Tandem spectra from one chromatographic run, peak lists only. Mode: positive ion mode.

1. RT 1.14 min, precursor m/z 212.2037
{"mz_array": [195.1982, 178.0960, 170.9691, 170.1908, 163.0581, 150.0710, 138.0652, 136.1620, 124.0321, 110.1358],
 "intensity_array": [8521, 8081, 2124, 10000, 5322, 8008, 2126, 6553, 5493, 2228]}

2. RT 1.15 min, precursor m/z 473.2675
{"mz_array": [456.3508, 455.3497, 416.3760, 415.1740, 391.1182, 371.9844, 359.3575, 353.1760, 332.8487, 331.0350],
 "intensity_array": [5425, 7910, 4006, 4387, 10000, 5771, 2246, 2778, 3694, 3987]}

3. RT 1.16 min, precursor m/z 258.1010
{"mz_array": [258.0977, 183.1691, 172.9814, 133.9571, 130.9857, 119.9069, 110.8428],
 "intensity_array": [10000, 196, 179, 205, 155, 193, 183]}

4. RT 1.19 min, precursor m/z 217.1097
{"mz_array": [199.1040, 176.0169, 173.1126, 158.0204, 155.8910, 155.0997, 135.1134, 128.9427, 59.0079],
 "intensity_array": [10000, 395, 8955, 656, 380, 9429, 1027, 2089, 766]}

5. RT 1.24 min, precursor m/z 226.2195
{"mz_array": [210.1494, 198.1921, 193.2307, 184.9781, 166.1874, 165.1818, 154.1125, 152.1076, 126.1546, 86.1073],
 "intensity_array": [1570, 2791, 3052, 1816, 6636, 1021, 1735, 1083, 1787, 10000]}

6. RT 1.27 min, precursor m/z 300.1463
{"mz_array": [283.2976, 259.1619, 258.0858, 250.2746, 243.1582, 240.1439, 225.2277, 198.8706, 109.1501, 107.0428],
 "intensity_array": [10000, 555, 256, 456, 596, 1124, 339, 850, 242, 229]}

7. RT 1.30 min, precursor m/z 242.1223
{"mz_array": [224.2776, 214.0545, 207.2296, 196.2339, 195.1744, 182.1020, 144.1231, 81.0118],
 "intensity_array": [10000, 1680, 2505, 891, 748, 1212, 236, 1058]}

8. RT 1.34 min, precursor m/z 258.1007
{"mz_array": [258.0974, 144.0332],
 "intensity_array": [10000, 190]}

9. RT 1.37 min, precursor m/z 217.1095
{"mz_array": [199.1409, 173.1289, 159.1748, 158.0576, 157.1285, 155.1348, 130.0371, 129.0479, 102.0166, 82.9544],
 "intensity_array": [7012, 10000, 394, 2249, 681, 8745, 944, 2124, 458, 161]}

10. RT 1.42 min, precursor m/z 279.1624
{"mz_array": [261.0591, 221.1089, 220.0233, 217.2725, 205.1255, 181.2100, 159.1652, 149.0887, 139.0860, 93.1164],
 "intensity_array": [1704, 2202, 1088, 489, 10000, 307, 371, 4285, 1074, 359]}

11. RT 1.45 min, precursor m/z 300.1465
{"mz_array": [283.2043, 273.2668, 268.2904, 264.2263, 258.8906, 226.1703, 171.1291, 157.1620, 140.9082, 94.9982],
 "intensity_array": [10000, 791, 4482, 476, 1384, 1364, 470, 1283, 1438, 1431]}

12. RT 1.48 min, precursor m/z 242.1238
{"mz_array": [225.1952, 224.1250, 196.1101, 156.9335, 150.1116, 142.1245, 137.1760, 98.0718, 81.0095],
 "intensity_array": [10000, 6343, 901, 636, 1549, 2433, 183, 1289, 1181]}

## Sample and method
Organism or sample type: Homo sapiens
Acquired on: LTQ Orbitrap Velos
Sample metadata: strain: HEK293T; material: cells; time: 48 h
Study: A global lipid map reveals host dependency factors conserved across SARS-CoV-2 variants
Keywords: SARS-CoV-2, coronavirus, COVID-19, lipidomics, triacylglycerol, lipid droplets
